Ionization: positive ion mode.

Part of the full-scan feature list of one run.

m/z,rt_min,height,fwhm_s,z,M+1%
409.350,15.64,4.7e1,8,-,-
429.313,15.64,4.5e1,4,-,-
149.021,15.64,3.9e1,3,-,-
141.982,15.65,1.2e2,11,-,-
579.544,15.65,1.0e2,16,-,-
561.495,15.65,1.0e2,21,-,-
495.447,15.65,9.7e1,6,-,-
553.536,15.65,9.2e1,6,-,-
519.446,15.65,9.0e1,11,-,-
628.550,15.65,8.1e1,6,-,-
674.617,15.65,7.2e1,5,-,-
617.554,15.65,6.2e1,13,-,-
633.589,15.65,6.1e1,8,-,-
647.603,15.65,5.3e1,7,-,-
703.515,15.65,5.2e1,9,-,-
514.414,15.65,5.1e1,4,-,-
686.614,15.65,4.9e1,7,-,-
751.485,15.65,4.0e1,9,-,-
680.674,15.65,3.5e1,4,-,-
596.575,15.66,1.1e2,8,-,-
423.335,15.66,9.2e1,3,-,-
451.386,15.66,6.0e1,4,-,-
499.492,15.66,5.8e1,9,-,-
568.447,15.66,5.6e1,6,-,-
597.591,15.66,4.8e1,9,-,-
485.481,15.66,4.5e1,7,-,-
707.467,15.66,3.9e1,9,-,-
428.406,15.66,3.8e1,4,-,-
406.326,15.66,3.4e1,7,-,-
172.989,15.66,3.3e1,4,-,-
586.506,15.67,1.3e2,12,-,-
495.455,15.67,1.2e2,10,-,-
424.352,15.67,1.0e2,13,-,-
384.340,15.67,6.5e1,12,-,-
461.363,15.67,6.1e1,12,-,-
659.486,15.67,5.9e1,6,-,-
639.620,15.67,4.6e1,6,-,-
500.501,15.67,4.5e1,4,-,-
511.386,15.67,4.2e1,4,-,-
464.409,15.68,8.0e1,3,-,-
933.609,15.68,7.4e1,7,-,-
460.367,15.68,5.7e1,8,-,-
637.616,15.68,5.4e1,6,-,-
610.501,15.68,3.8e1,7,-,-
556.440,15.69,1.1e2,6,-,-
619.570,15.69,7.2e1,7,-,-
245.880,15.69,6.2e1,9,-,-
517.441,15.69,6.1e1,4,-,-
716.545,15.69,5.9e1,4,-,-
291.249,15.69,4.5e1,18,-,-
500.393,15.69,4.2e1,10,-,-
704.670,15.69,4.0e1,11,-,-
444.339,15.69,3.4e1,8,-,-
535.483,15.69,1.2e2,11,-,-
544.466,15.69,1.1e2,15,-,-
493.435,15.69,9.7e1,13,-,-
547.486,15.69,9.6e1,15,-,-
488.386,15.69,7.0e1,4,-,-
668.257,15.69,4.9e1,6,-,-
569.455,15.69,4.6e1,4,-,-
363.267,15.69,4.6e1,12,-,-
393.310,15.69,4.1e1,6,-,-
521.469,15.70,1.2e2,28,-,-
612.511,15.70,1.1e2,11,-,-
636.612,15.70,9.8e1,15,-,-
512.388,15.70,7.6e1,5,-,-
555.543,15.70,6.9e1,8,-,-
515.413,15.70,5.8e1,5,-,-
489.324,15.70,5.6e1,9,-,-
673.600,15.70,5.5e1,3,-,-
665.623,15.70,5.3e1,7,-,-
692.645,15.70,5.2e1,4,-,-
313.239,15.70,4.2e1,4,-,-
565.530,15.71,1.1e2,6,-,-
634.605,15.71,9.4e1,5,-,-
605.557,15.71,9.0e1,9,-,-
557.455,15.71,7.7e1,6,-,-
663.456,15.71,7.3e1,6,-,-
616.434,15.71,6.4e1,7,-,-
433.333,15.71,5.9e1,8,-,-
453.402,15.71,5.9e1,9,-,-
457.334,15.71,5.0e1,12,-,-
399.305,15.71,4.9e1,5,-,-
286.903,15.71,4.7e1,12,-,-
434.358,15.71,4.5e1,13,-,-
671.596,15.71,3.6e1,6,-,-
634.597,15.72,1.2e2,22,-,-
497.468,15.72,9.5e1,22,-,-
582.570,15.72,9.1e1,4,-,-
436.371,15.72,7.4e1,3,-,-
391.276,15.72,6.3e1,6,-,-
488.402,15.72,6.1e1,6,-,-
474.387,15.72,5.9e1,5,-,-
397.325,15.72,5.6e1,4,-,-
426.390,15.72,4.7e1,10,-,-
353.281,15.72,3.8e1,6,-,-
349.282,15.72,3.6e1,6,-,-
420.333,15.72,3.5e1,6,-,-
412.372,15.72,3.2e1,8,-,-
525.501,15.73,1.2e2,32,-,-
511.486,15.73,1.2e2,23,-,-
513.397,15.73,7.5e1,15,-,-
664.644,15.73,7.0e1,4,-,-
439.372,15.73,7.0e1,6,-,-
585.484,15.73,6.9e1,11,-,-
668.576,15.73,6.2e1,5,-,-
641.538,15.73,5.3e1,5,-,-
504.436,15.74,1.1e2,51,-,-
476.408,15.74,7.1e1,4,-,-
503.413,15.74,6.2e1,9,-,-
656.583,15.74,5.4e1,5,-,-
513.510,15.74,5.1e1,6,-,-
445.312,15.75,1.1e2,33,-,-
519.448,15.75,9.7e1,22,-,-
662.635,15.75,8.6e1,9,-,-
479.419,15.75,8.5e1,12,-,-
660.617,15.75,8.5e1,17,-,-
464.399,15.75,8.1e1,7,-,-
621.590,15.75,7.4e1,7,-,-
699.577,15.75,7.0e1,9,-,-
613.496,15.75,6.0e1,7,-,-
502.424,15.75,5.9e1,4,-,-
716.531,15.75,5.8e1,8,-,-
672.614,15.75,5.5e1,4,-,-
688.489,15.75,4.0e1,4,-,-
651.639,15.75,3.9e1,3,-,-
379.295,15.75,7.4e1,9,-,-
467.419,15.75,6.1e1,5,-,-
647.599,15.75,5.9e1,8,-,-
408.349,15.75,5.4e1,3,-,-
530.445,15.76,1.2e2,21,-,-
567.547,15.76,1.0e2,25,-,-
507.452,15.76,1.0e2,15,-,-
648.614,15.76,1.0e2,8,-,-
487.367,15.76,9.1e1,20,-,-
644.584,15.76,8.9e1,20,-,-
541.533,15.76,8.0e1,32,-,-
601.521,15.76,7.8e1,5,-,-
449.369,15.76,7.3e1,23,-,-
527.521,15.76,6.5e1,16,-,-
514.409,15.76,5.9e1,5,-,-
609.593,15.76,5.8e1,9,-,-
663.629,15.76,5.6e1,7,-,-
611.510,15.76,5.1e1,4,-,-
938.550,15.76,5.1e1,13,-,-
446.345,15.76,4.9e1,6,-,-
556.566,15.76,4.3e1,5,-,-
102.090,15.76,4.0e1,7,-,-
702.669,15.76,3.9e1,4,-,-
375.268,15.76,3.6e1,6,-,-
553.530,15.77,1.1e2,8,-,-
424.358,15.77,1.0e2,5,-,-
533.471,15.77,9.0e1,6,-,-
557.440,15.77,8.8e1,7,-,-
555.551,15.77,7.3e1,6,-,-
437.363,15.77,6.4e1,5,-,-
635.603,15.77,6.3e1,4,-,-
582.468,15.77,6.2e1,6,-,-
703.521,15.77,6.1e1,9,-,-
363.275,15.77,5.9e1,6,-,-
663.615,15.77,5.6e1,5,-,-
625.516,15.77,5.1e1,4,-,-
500.499,15.77,4.7e1,5,-,-
497.366,15.77,4.4e1,4,-,-
834.583,15.77,3.5e1,5,-,-
584.488,15.78,1.2e2,7,-,-
509.469,15.78,1.2e2,23,-,-
688.641,15.78,7.9e1,9,-,-
595.578,15.78,7.5e1,18,-,-
619.566,15.78,6.5e1,4,-,-
433.339,15.78,6.3e1,20,-,-
700.528,15.78,5.7e1,3,-,-
442.426,15.78,5.0e1,12,-,-
500.399,15.78,5.0e1,15,-,-
583.450,15.78,4.9e1,4,-,-
744.530,15.78,4.6e1,5,-,-
659.604,15.78,4.5e1,5,-,-
486.386,15.78,4.3e1,4,-,-
583.581,15.78,4.1e1,3,-,-
354.285,15.78,3.8e1,5,-,-
558.483,15.79,1.2e2,10,-,-
492.441,15.79,1.2e2,3,-,-
452.392,15.79,1.0e2,18,-,-
490.412,15.79,9.8e1,12,-,-
491.417,15.79,8.2e1,22,-,-
559.478,15.79,8.1e1,15,-,-
451.374,15.79,7.6e1,8,-,-
415.289,15.79,6.7e1,15,-,-
149.024,15.79,5.4e1,54,-,-
313.227,15.79,4.7e1,4,-,-
434.349,15.79,4.5e1,5,-,-
742.549,15.79,4.1e1,7,-,-
471.461,15.79,3.7e1,9,-,-
529.409,15.80,1.1e2,23,-,-
561.496,15.80,1.1e2,22,-,-
575.511,15.80,1.0e2,20,-,-
623.605,15.80,6.0e1,11,-,-
486.373,15.80,5.2e1,6,-,-
717.556,15.80,4.6e1,5,-,-
680.658,15.80,4.5e1,5,-,-
